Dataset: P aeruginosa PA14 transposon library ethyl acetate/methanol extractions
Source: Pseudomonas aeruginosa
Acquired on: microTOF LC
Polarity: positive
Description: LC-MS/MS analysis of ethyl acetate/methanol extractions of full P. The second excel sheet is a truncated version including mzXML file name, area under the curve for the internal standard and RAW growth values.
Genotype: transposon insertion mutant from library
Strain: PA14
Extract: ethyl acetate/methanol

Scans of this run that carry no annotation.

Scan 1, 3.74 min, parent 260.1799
Peak m/z	Relative
130.067	4.5
146.062	10.8
147.067	14.2
158.063	11.0
159.070	100.0
160.075	11.0
162.056	20.9
163.060	4.5
172.077	21.6
173.084	8.0
175.064	90.1
176.070	12.5
184.078	5.2
186.092	51.2
187.095	6.3
188.072	11.4
189.080	4.5
258.154	6.6

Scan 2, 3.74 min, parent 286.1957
Peak m/z	Relative
146.064	11.4
156.074	13.5
158.067	14.2
159.070	100.0
162.055	33.9
172.076	29.2
174.062	11.4
175.064	80.9
176.071	16.9
183.074	16.5
184.072	80.0
185.084	32.2
186.068	18.3
188.065	22.3
198.093	91.2
202.087	16.9
242.159	10.7
270.187	79.3

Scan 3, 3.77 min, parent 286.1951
Peak m/z	Relative
159.069	100.0
160.075	14.4
162.056	18.2
168.080	12.8
171.073	14.1
172.080	23.5
174.060	11.6
175.064	31.4
176.068	19.7
183.066	21.9
184.076	46.1
185.082	16.0
188.070	12.5
198.094	27.2
200.097	17.9
202.091	10.7
226.134	12.5
270.186	56.4

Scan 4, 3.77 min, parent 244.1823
Peak m/z	Relative
120.050	4.3
158.063	4.5
159.070	100.0
160.070	19.4
162.042	4.8
168.085	4.3
172.078	34.1
173.083	6.3
174.069	6.0
175.061	24.6
184.080	17.7
185.079	7.7
186.068	15.8
189.054	5.6
198.090	4.3
217.132	4.5
226.080	4.9
242.154	13.8

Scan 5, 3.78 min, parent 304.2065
Peak m/z	Relative
130.057	10.9
159.078	6.2
160.074	10.2
172.084	6.2
174.066	6.6
175.065	22.9
176.072	12.9
185.085	8.6
188.065	8.6
197.131	6.4
201.077	7.0
202.084	8.2
215.090	6.6
217.067	6.2
284.162	10.5
286.181	100.0
287.187	9.2
302.170	10.0

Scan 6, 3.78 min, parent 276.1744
Peak m/z	Relative
85.066	7.2
133.060	5.7
134.056	11.4
146.064	7.4
158.059	7.4
159.069	18.1
162.052	5.7
172.084	6.1
175.064	78.9
176.066	7.4
178.046	8.2
186.089	5.7
188.069	14.1
191.057	14.6
202.084	7.2
258.145	6.5
273.210	6.8
274.182	100.0

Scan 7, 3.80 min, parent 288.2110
Peak m/z	Relative
146.059	10.8
158.062	7.1
159.070	100.0
160.074	14.2
162.055	8.9
172.079	16.3
174.057	8.3
175.064	28.1
183.066	10.5
184.079	34.7
185.086	9.8
186.086	8.3
188.070	6.5
198.093	26.1
199.099	9.6
270.187	58.0
271.190	21.8
286.183	35.3

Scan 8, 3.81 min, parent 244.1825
Peak m/z	Relative
120.029	3.9
146.063	8.6
147.066	5.1
154.070	3.9
159.070	100.0
160.072	4.9
172.080	19.4
173.080	6.0
175.065	39.3
184.079	12.6
185.085	14.1
186.089	11.4
187.105	4.1
188.072	16.4
198.090	3.7
200.108	6.0
231.866	4.4
242.154	12.4

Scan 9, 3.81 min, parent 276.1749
Peak m/z	Relative
145.075	5.3
146.060	8.5
147.071	9.6
159.067	13.1
161.094	6.2
162.059	11.8
173.084	6.0
174.079	6.0
175.065	75.0
176.066	14.2
188.074	20.5
189.077	6.7
202.085	14.3
216.129	6.0
229.176	4.9
230.113	10.2
273.203	18.5
274.184	100.0

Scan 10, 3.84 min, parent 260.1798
Peak m/z	Relative
130.066	4.6
146.062	11.5
147.069	13.9
158.062	11.8
159.070	100.0
160.074	10.6
162.058	20.9
163.059	3.3
172.078	22.3
173.084	3.4
175.066	66.1
176.070	12.1
184.077	8.3
186.093	26.7
187.098	3.4
188.073	12.7
198.093	10.6
258.154	5.9

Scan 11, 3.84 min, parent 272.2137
Peak m/z	Relative
158.061	12.7
159.070	100.0
160.075	11.7
162.056	5.5
168.081	8.6
172.076	46.1
173.080	5.4
175.064	11.8
178.046	6.2
183.069	6.5
184.079	51.9
185.083	37.9
186.092	23.5
198.095	11.2
201.107	7.3
214.128	7.1
226.118	5.1
270.187	81.0

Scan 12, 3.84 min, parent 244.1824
Peak m/z	Relative
145.055	7.6
147.072	13.4
148.085	3.3
155.068	3.7
159.070	100.0
160.078	13.0
172.077	28.9
173.082	9.2
174.058	5.0
175.063	30.4
176.066	3.6
184.078	11.7
185.082	4.5
186.085	3.8
189.081	3.6
198.099	4.0
200.109	3.5
242.151	25.3

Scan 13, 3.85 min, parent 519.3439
Peak m/z	Relative
132.040	2.3
162.059	4.2
229.157	2.6
242.149	2.0
258.151	32.3
259.152	7.0
260.167	100.0
261.171	10.7
262.169	2.6
276.156	2.1
405.945	2.2

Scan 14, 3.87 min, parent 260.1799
Peak m/z	Relative
146.062	11.9
147.069	19.9
158.061	15.5
159.070	76.1
160.071	7.5
162.056	20.8
172.077	23.1
173.082	4.1
175.065	100.0
176.070	12.8
183.071	5.5
184.079	6.7
186.091	27.1
187.094	6.7
188.072	15.5
189.078	3.9
198.093	13.2
258.152	9.1

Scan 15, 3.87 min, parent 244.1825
Peak m/z	Relative
105.073	2.6
108.957	2.9
130.064	12.2
156.078	5.4
158.060	7.7
159.069	100.0
160.072	12.3
162.059	2.2
170.057	2.5
172.078	34.0
173.080	21.9
175.066	10.6
176.083	2.2
184.075	26.5
185.086	16.6
186.055	9.7
187.087	2.4
242.155	32.2

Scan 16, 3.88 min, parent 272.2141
Peak m/z	Relative
120.043	3.2
146.061	9.0
158.075	4.9
159.069	100.0
160.070	17.5
162.058	3.6
168.085	9.6
172.078	52.3
173.082	22.6
175.066	10.4
184.078	58.6
185.082	30.6
186.085	10.7
187.098	3.0
198.096	11.7
200.104	3.9
202.098	3.7
270.186	87.1

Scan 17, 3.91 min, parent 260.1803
Peak m/z	Relative
130.067	4.1
146.061	14.5
147.069	18.0
158.061	8.2
159.070	66.8
160.072	6.2
162.057	15.8
172.077	15.8
173.083	3.6
175.064	100.0
176.068	12.6
183.072	4.2
184.076	6.6
186.092	20.9
188.072	17.8
189.075	6.2
198.093	6.7
258.153	6.8

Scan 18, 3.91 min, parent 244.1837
Peak m/z	Relative
145.053	3.0
146.059	2.1
158.061	7.6
159.070	100.0
160.073	13.2
172.078	24.2
173.084	4.2
175.064	2.9
184.078	14.9
185.084	6.6
186.063	7.3
189.080	2.3
242.154	12.0

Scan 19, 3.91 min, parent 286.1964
Peak m/z	Relative
129.070	11.3
146.061	17.7
158.059	30.6
159.068	100.0
160.074	14.2
162.057	34.4
172.073	27.8
174.056	17.6
175.065	63.6
176.070	18.5
183.069	24.2
184.074	57.6
185.081	14.4
186.058	31.0
187.065	10.9
188.072	40.8
198.093	86.9
212.107	10.1

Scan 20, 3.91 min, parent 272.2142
Peak m/z	Relative
130.069	3.4
145.052	4.8
146.054	3.6
154.064	4.1
158.060	3.6
159.069	100.0
160.074	5.8
168.079	3.1
172.077	41.4
173.080	5.7
174.087	2.9
175.063	10.3
183.067	2.9
184.076	48.4
185.082	26.6
186.088	9.3
198.094	6.9
270.187	87.0

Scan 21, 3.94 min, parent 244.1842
Peak m/z	Relative
130.067	4.4
145.052	3.7
146.058	3.1
158.064	3.7
159.070	100.0
160.072	13.5
172.077	36.0
173.084	7.0
186.063	5.7

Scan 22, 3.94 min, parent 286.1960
Peak m/z	Relative
146.059	21.3
158.060	29.1
159.070	100.0
160.074	13.0
162.054	30.0
172.077	33.7
174.060	10.6
175.064	79.6
176.063	12.9
183.070	26.1
184.076	44.2
185.085	17.5
186.083	20.7
188.069	17.1
198.094	67.0
240.137	15.9
270.185	14.5
284.199	11.8

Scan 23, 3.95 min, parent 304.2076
Peak m/z	Relative
130.070	5.9
145.052	4.2
146.064	6.0
158.068	7.4
159.067	14.6
162.054	6.2
174.057	5.9
175.062	11.2
176.073	12.0
184.073	6.9
185.086	5.2
189.080	4.7
198.093	11.7
214.090	4.2
240.137	4.5
268.170	5.0
286.182	100.0
287.189	20.6

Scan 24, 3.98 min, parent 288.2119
Peak m/z	Relative
158.064	9.6
159.069	64.5
160.073	12.4
162.056	16.9
172.077	15.0
174.060	9.7
175.063	46.9
176.068	25.2
183.070	7.8
184.077	26.4
185.081	12.4
186.090	22.7
188.070	9.9
198.090	31.6
199.103	7.6
200.099	8.8
240.141	12.1
286.181	100.0

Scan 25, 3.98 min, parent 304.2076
Peak m/z	Relative
130.065	8.5
158.062	6.2
159.068	21.1
160.074	8.4
173.088	3.8
174.058	6.4
175.061	9.9
176.073	8.7
177.077	2.9
183.067	3.6
184.072	6.7
186.058	3.8
188.072	4.9
198.090	6.4
212.110	4.0
240.145	3.1
286.181	100.0
287.184	30.0

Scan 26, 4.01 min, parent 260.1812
Peak m/z	Relative
130.067	4.3
144.046	4.0
146.062	6.9
147.069	9.3
158.061	11.1
159.071	100.0
160.073	8.4
162.057	21.5
172.078	21.1
173.084	4.3
175.065	48.2
176.072	7.3
186.093	40.8
187.096	5.1
188.072	8.0
189.079	3.2
200.108	2.9
214.124	3.1

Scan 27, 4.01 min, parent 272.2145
Peak m/z	Relative
130.063	5.7
159.070	100.0
160.076	15.3
168.080	9.4
172.077	62.6
173.082	8.2
174.061	4.2
175.066	9.4
177.043	4.8
183.071	8.4
184.078	61.8
185.085	33.3
186.091	25.5
187.098	6.4
188.073	7.5
198.092	6.1
202.093	3.7
270.187	98.3

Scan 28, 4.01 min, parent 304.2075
Peak m/z	Relative
146.061	16.4
147.070	6.6
158.055	7.2
159.067	19.2
162.058	5.8
174.058	14.1
175.066	7.8
176.069	22.6
178.045	4.9
186.054	18.1
188.076	12.1
198.084	5.8
216.109	7.2
256.149	5.1
286.180	100.0
287.188	13.7
288.184	5.6
302.176	6.3

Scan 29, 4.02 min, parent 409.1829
Peak m/z	Relative
172.075	60.0
176.027	100.0
274.209	60.0
367.220	64.4

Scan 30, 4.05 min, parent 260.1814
Peak m/z	Relative
130.069	4.1
144.045	2.7
146.061	9.3
147.070	11.7
158.062	11.3
159.070	100.0
160.073	7.8
162.056	21.0
163.059	4.1
172.077	25.3
173.082	5.6
175.065	65.2
176.069	12.5
186.092	34.1
187.094	5.0
188.072	10.5
189.077	3.2
200.107	2.9

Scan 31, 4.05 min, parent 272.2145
Peak m/z	Relative
158.057	3.1
159.069	87.0
160.070	11.1
162.056	2.4
168.083	6.6
172.077	54.8
173.083	7.3
175.069	7.2
184.078	45.4
185.083	25.2
186.089	16.8
188.069	4.8
198.094	7.7
199.101	2.8
200.110	4.2
214.122	3.3
229.161	2.9
270.186	100.0

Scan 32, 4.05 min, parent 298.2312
Peak m/z	Relative
110.077	16.6
159.067	66.9
160.076	39.5
172.077	100.0
173.080	17.2
174.079	15.9
175.081	24.8
184.074	31.8
185.091	17.8
186.095	19.1
195.096	12.7
200.108	19.7
213.114	13.4
214.977	15.9
239.153	12.7
296.201	24.8

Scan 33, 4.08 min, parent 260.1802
Peak m/z	Relative
130.065	2.1
133.055	2.2
146.062	13.1
147.070	21.2
159.068	10.1
162.059	2.1
172.077	2.8
175.066	100.0
176.067	12.5
186.066	3.9
188.072	16.2
189.079	4.4
258.163	4.2

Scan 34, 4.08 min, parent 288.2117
Peak m/z	Relative
158.061	15.7
159.070	80.7
160.075	17.8
162.055	28.3
172.077	28.4
174.057	9.6
175.065	51.6
176.071	9.4
183.072	15.7
184.077	24.4
185.084	12.5
186.082	14.0
188.073	17.3
198.092	41.6
200.075	9.5
214.124	8.0
240.141	10.3
286.181	100.0

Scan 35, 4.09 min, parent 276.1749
Peak m/z	Relative
132.047	5.9
133.053	5.3
146.060	5.6
147.071	14.3
159.070	30.2
160.073	5.3
162.057	12.0
173.081	8.4
174.057	7.7
175.064	100.0
176.067	7.4
178.052	7.9
186.091	7.4
188.071	22.2
202.087	13.5
216.099	5.5
273.196	10.5
274.183	88.3

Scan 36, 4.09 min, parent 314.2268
Peak m/z	Relative
83.056	25.7
158.059	30.1
159.074	41.2
162.050	29.4
170.091	23.5
171.941	23.5
172.076	100.0
175.069	35.3
184.075	40.4
188.096	29.4
195.078	27.9
196.079	34.6
198.092	66.2
240.130	25.7
260.064	33.1
286.072	28.7
296.214	34.6
312.200	31.6

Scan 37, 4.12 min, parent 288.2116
Peak m/z	Relative
146.062	9.6
158.063	19.2
159.070	100.0
160.075	13.2
162.056	33.8
172.076	25.9
174.056	12.3
175.065	47.8
176.069	11.0
183.070	15.8
184.077	40.9
185.080	10.7
186.088	34.2
188.072	16.0
189.081	13.0
198.092	52.8
199.098	14.5
286.183	92.7

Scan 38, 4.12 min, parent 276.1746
Peak m/z	Relative
130.065	5.1
146.062	8.0
147.070	20.3
148.069	3.6
159.069	37.1
160.071	9.5
162.056	13.0
172.074	13.1
175.064	100.0
176.067	6.1
186.089	8.6
188.070	18.7
189.070	6.6
192.071	4.3
202.088	14.3
214.118	4.2
273.211	6.9
274.185	86.6

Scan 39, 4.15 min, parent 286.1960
Peak m/z	Relative
130.067	9.5
146.062	13.7
156.081	10.9
158.062	20.6
159.069	100.0
162.055	26.3
172.076	44.0
175.064	57.3
176.068	19.3
183.069	17.7
184.076	59.0
185.085	15.7
188.072	12.9
198.092	85.2
199.096	20.1
200.076	7.4
212.108	13.2
270.187	9.2

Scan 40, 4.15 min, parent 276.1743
Peak m/z	Relative
146.064	7.7
147.071	10.5
158.067	3.4
159.070	28.7
160.075	7.5
161.078	4.6
162.054	3.9
163.061	3.0
172.074	10.6
175.064	100.0
176.069	15.7
186.090	4.6
188.071	20.8
189.075	5.2
200.113	4.2
202.092	13.4
273.205	11.8
274.182	84.2

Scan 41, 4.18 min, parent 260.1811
Peak m/z	Relative
146.062	9.6
147.069	18.5
174.056	2.4
175.066	100.0
176.069	9.8
188.072	15.6
189.079	4.4
258.177	2.2

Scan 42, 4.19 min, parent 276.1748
Peak m/z	Relative
146.062	5.1
147.065	9.4
158.058	3.1
159.068	13.4
160.074	2.9
162.058	11.0
172.076	11.0
173.087	3.7
174.055	4.8
175.065	86.2
176.068	21.8
186.093	11.0
188.074	21.4
189.080	6.6
202.088	17.4
203.093	3.7
273.207	6.1
274.182	100.0

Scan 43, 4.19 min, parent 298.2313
Peak m/z	Relative
132.083	12.6
144.048	13.0
147.070	8.8
159.068	100.0
162.050	13.0
170.091	10.9
172.077	62.1
173.077	22.5
183.070	13.3
184.074	17.9
185.098	11.6
186.081	13.7
199.096	11.9
207.052	10.9
210.099	7.7
216.100	11.6
240.149	9.5
296.202	31.6

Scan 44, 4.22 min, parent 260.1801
Peak m/z	Relative
130.066	3.2
133.052	2.2
146.061	12.6
147.069	21.5
159.070	4.0
172.078	3.3
175.065	100.0
176.069	12.0
186.057	5.8
188.072	21.4
189.077	4.1
258.179	7.8

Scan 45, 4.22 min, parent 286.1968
Peak m/z	Relative
146.059	20.0
158.061	19.4
159.069	94.3
160.074	16.7
162.055	31.3
172.077	35.3
174.057	20.9
175.063	52.8
176.072	13.5
183.069	24.5
184.076	92.3
185.084	25.7
186.081	23.8
188.072	19.3
198.093	100.0
199.098	17.9
212.105	23.6
240.141	22.6

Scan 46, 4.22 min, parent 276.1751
Peak m/z	Relative
146.060	9.5
147.068	10.6
158.062	2.3
159.069	10.4
162.059	2.9
172.075	2.4
174.060	3.1
175.065	100.0
176.068	10.4
186.086	2.5
188.072	20.6
189.079	6.8
202.086	12.9
203.089	2.9
216.106	2.8
230.117	2.5
273.207	5.6
274.183	46.4

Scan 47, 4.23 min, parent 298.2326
Peak m/z	Relative
145.052	14.1
159.071	100.0
160.068	9.2
162.050	9.4
170.066	8.6
172.077	83.3
173.080	47.1
174.082	14.1
175.056	9.9
183.072	10.2
184.082	32.5
186.084	8.9
197.080	7.9
198.092	19.6
200.113	7.3
222.005	8.1
224.089	7.9
296.198	21.5

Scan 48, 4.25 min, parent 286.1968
Peak m/z	Relative
146.060	9.9
158.061	26.6
159.070	85.5
160.074	14.7
162.056	23.9
172.076	38.7
174.056	14.3
175.063	35.7
176.071	8.1
183.069	27.0
184.077	79.1
185.083	20.3
188.072	17.3
198.093	100.0
199.096	20.9
212.108	23.0
226.123	13.7
240.140	16.8

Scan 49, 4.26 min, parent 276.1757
Peak m/z	Relative
146.062	8.8
147.070	12.0
158.061	3.5
159.069	13.0
160.072	2.2
162.058	4.6
172.076	2.8
173.083	2.4
174.058	2.7
175.065	100.0
176.067	7.7
188.072	17.3
189.077	5.6
202.090	13.2
203.090	3.5
230.117	4.0
273.207	4.6
274.184	49.2

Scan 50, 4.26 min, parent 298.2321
Peak m/z	Relative
116.061	8.1
128.049	8.6
158.063	15.4
159.069	100.0
160.070	24.5
172.076	93.7
173.079	16.4
174.054	31.1
176.069	18.5
184.074	10.6
185.082	8.1
186.091	10.6
188.065	12.1
198.086	13.2
199.097	10.9
200.119	8.4
202.074	8.6
296.204	31.6

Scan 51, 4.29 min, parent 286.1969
Peak m/z	Relative
146.062	12.2
156.081	8.6
158.061	27.6
159.069	100.0
160.075	17.9
162.056	30.0
172.078	32.0
175.065	46.8
176.073	10.6
183.069	26.5
184.077	83.4
185.084	20.1
186.084	16.3
188.070	14.9
198.093	84.6
199.096	20.5
212.107	14.5
240.141	11.4

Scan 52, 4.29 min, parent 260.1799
Peak m/z	Relative
146.061	21.5
147.068	13.1
158.064	3.8
162.058	2.4
174.056	3.8
175.065	100.0
176.069	8.7
186.057	66.7
187.059	11.8
188.072	23.0
189.077	5.2
200.076	4.3
201.076	3.2
202.087	8.1
258.152	48.1

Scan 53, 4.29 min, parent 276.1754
Peak m/z	Relative
144.047	2.2
146.060	9.1
147.068	11.9
158.064	2.1
159.069	35.2
160.073	5.1
162.056	4.1
172.078	5.5
173.084	3.9
175.065	100.0
176.068	12.9
186.094	13.7
188.072	15.5
189.080	3.3
202.089	12.9
203.091	3.9
273.206	11.4
274.184	95.9

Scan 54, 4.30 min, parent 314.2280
Peak m/z	Relative
137.029	25.8
159.066	100.0
162.059	24.2
172.080	78.1
175.061	64.8
177.070	24.2
183.068	25.0
184.079	49.2
186.080	32.0
188.070	35.9
196.076	25.8
198.096	57.8
210.099	26.6
271.188	26.6
286.125	25.8
289.098	25.0
296.203	60.9
312.191	45.3

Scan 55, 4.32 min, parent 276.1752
Peak m/z	Relative
130.068	3.2
146.060	5.5
147.070	10.2
159.069	36.4
160.072	8.4
161.074	3.2
162.056	8.6
172.077	8.5
173.084	5.3
175.065	80.9
176.067	11.5
186.092	9.4
188.072	18.7
189.076	4.3
202.090	9.2
242.159	3.4
273.207	18.6
274.186	100.0

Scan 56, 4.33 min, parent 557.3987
Peak m/z	Relative
175.061	3.9
184.074	6.4
185.080	9.5
261.113	3.9
270.185	100.0
271.196	12.3
272.204	77.9
273.211	14.3
274.196	4.2
284.199	3.6
286.181	88.8
287.191	9.7
288.198	60.0
289.201	8.4
299.000	3.6
301.164	3.2
364.988	8.5
455.258	5.0

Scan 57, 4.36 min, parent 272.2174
Peak m/z	Relative
130.067	2.2
158.063	3.3
159.071	100.0
160.074	11.2
168.084	7.3
169.087	2.1
172.079	39.1
173.085	8.4
175.065	5.6
184.078	48.9
185.084	31.2
186.092	13.7
188.073	2.1
198.093	6.7
270.189	70.1

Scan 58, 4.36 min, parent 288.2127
Peak m/z	Relative
146.061	8.5
158.062	19.7
159.070	100.0
160.074	17.1
162.056	31.2
172.077	35.9
173.081	9.1
175.063	38.5
176.070	11.1
183.069	12.5
184.077	26.2
185.084	8.6
186.088	24.7
188.073	13.5
198.093	34.2
199.098	9.8
212.109	7.8
286.183	82.8

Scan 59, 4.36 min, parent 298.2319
Peak m/z	Relative
120.022	7.0
130.069	12.4
158.059	13.3
159.071	70.4
160.076	24.8
172.077	100.0
173.085	7.9
173.163	7.0
175.064	13.0
177.035	9.7
184.076	10.8
185.087	11.0
188.074	14.3
198.094	19.7
200.102	6.8
202.093	13.0
228.139	7.0
296.204	36.9

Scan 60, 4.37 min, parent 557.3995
Peak m/z	Relative
172.079	3.2
174.045	4.0
184.074	5.5
188.074	3.7
198.095	3.2
202.111	3.6
268.163	4.3
270.188	86.3
271.190	22.1
272.203	100.0
273.210	22.5
285.213	3.6
286.183	89.9
287.187	9.3
288.198	52.1
289.200	6.4
300.198	5.8
350.140	3.3

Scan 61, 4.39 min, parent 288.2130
Peak m/z	Relative
144.047	4.9
146.061	6.2
158.061	20.2
159.070	100.0
160.073	14.4
162.056	30.8
172.077	27.1
175.065	27.4
176.071	8.4
183.070	11.4
184.077	27.8
185.084	9.7
186.089	31.6
188.072	8.9
198.094	28.4
199.096	8.3
212.107	6.1
286.183	56.6

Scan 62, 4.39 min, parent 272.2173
Peak m/z	Relative
158.061	2.6
159.071	100.0
160.073	13.7
168.081	6.5
172.079	37.4
173.083	9.9
175.065	13.4
184.078	44.4
185.084	31.6
186.091	11.2
187.096	2.9
188.070	3.1
198.093	6.4
199.098	2.4
270.189	90.9

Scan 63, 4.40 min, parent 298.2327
Peak m/z	Relative
145.059	5.9
158.062	19.6
159.069	75.5
160.075	15.1
172.076	100.0
173.080	36.5
175.064	6.5
177.043	8.6
183.072	9.3
184.076	12.1
185.079	8.9
186.093	24.6
196.077	6.4
198.093	23.6
202.086	9.1
212.108	10.2
216.104	11.2
296.205	23.6

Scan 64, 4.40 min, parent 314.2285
Peak m/z	Relative
147.072	18.8
159.069	100.0
160.074	16.4
172.076	35.1
175.065	45.2
176.072	29.5
183.064	16.1
184.077	36.9
186.068	14.3
188.073	35.7
196.084	28.6
197.077	12.2
199.099	12.8
211.104	14.3
212.111	16.1
216.106	19.1
217.104	11.6
298.222	21.4

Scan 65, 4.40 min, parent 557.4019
Peak m/z	Relative
160.068	2.6
162.059	10.7
169.045	2.3
172.075	4.0
185.089	2.3
198.098	2.7
230.122	2.3
270.187	100.0
271.190	15.6
272.203	60.4
273.211	15.2
284.200	2.7
286.183	72.0
287.182	14.3
288.198	55.3
289.201	13.0
483.367	3.6
484.152	3.3

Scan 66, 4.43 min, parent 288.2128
Peak m/z	Relative
158.062	16.0
159.070	100.0
160.074	13.4
162.057	23.4
172.077	30.0
173.082	6.6
175.065	26.1
176.070	6.6
183.070	13.7
184.078	29.0
185.083	10.6
186.089	23.7
188.071	7.0
198.093	38.0
199.098	11.6
212.108	6.8
226.125	6.5
286.183	78.6

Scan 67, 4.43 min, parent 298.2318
Peak m/z	Relative
158.061	19.8
159.069	100.0
160.074	21.4
162.060	9.7
172.077	84.0
173.085	20.9
175.064	9.7
183.068	8.8
184.078	14.2
186.090	10.7
198.087	8.6
199.091	7.7
200.108	10.4
210.106	8.0
211.107	12.3
212.110	9.1
226.127	7.5
296.199	38.4

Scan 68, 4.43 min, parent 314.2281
Peak m/z	Relative
158.068	22.8
159.068	100.0
160.078	40.9
161.073	15.9
162.058	14.1
172.076	38.1
175.068	27.5
176.073	25.6
183.064	20.6
184.079	39.1
185.081	21.6
186.095	23.1
188.071	54.1
196.074	16.3
211.099	16.6
212.107	16.9
226.124	14.7
296.203	25.6

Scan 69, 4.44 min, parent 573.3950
Peak m/z	Relative
159.070	2.5
162.050	3.0
198.087	2.7
284.199	2.8
286.183	100.0
287.186	18.5
288.198	69.7
289.203	5.9

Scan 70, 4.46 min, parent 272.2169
Peak m/z	Relative
130.066	2.6
145.053	3.5
146.062	2.2
147.071	4.0
158.063	3.4
159.070	100.0
160.074	12.9
168.083	11.2
172.078	55.7
173.083	9.3
175.065	25.1
184.078	72.7
185.084	39.4
186.091	17.6
188.073	5.8
198.091	6.2
270.189	98.3

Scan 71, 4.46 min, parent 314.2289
Peak m/z	Relative
159.072	100.0
160.077	16.5
172.079	35.4
173.085	19.2
174.060	14.3
175.066	32.1
176.076	26.7
184.077	64.3
188.078	16.0
196.075	21.4
198.096	19.9
202.092	12.9
212.109	14.3
214.128	14.8
226.130	12.1
228.106	18.0
296.211	13.6
312.193	27.0

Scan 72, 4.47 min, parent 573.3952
Peak m/z	Relative
159.067	4.4
163.063	2.6
172.075	2.5
174.054	4.3
210.090	2.4
212.109	2.9
270.184	4.1
271.189	3.0
272.207	6.9
273.197	6.5
284.203	4.8
285.208	4.0
286.183	100.0
287.188	18.6
288.198	73.6
289.203	11.4
298.213	3.5
299.214	3.0

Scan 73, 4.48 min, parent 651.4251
Peak m/z	Relative
83.050	6.2
93.076	7.7
95.098	6.4
97.072	6.5
107.089	7.5
114.065	6.5
135.119	20.0
153.059	5.4
153.129	100.0
154.132	18.9
171.139	39.5
232.089	5.8
239.102	6.2
257.102	6.7
341.264	5.4
375.252	5.4
505.491	7.1
523.154	5.6

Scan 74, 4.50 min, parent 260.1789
Peak m/z	Relative
95.054	4.4
144.079	5.0
146.062	20.3
147.068	32.2
160.080	4.4
163.066	3.5
174.054	3.7
175.062	100.0
176.074	9.4
177.070	10.1
186.058	21.0
188.072	26.4
200.068	3.5
201.134	3.9
245.114	3.5
258.154	8.7
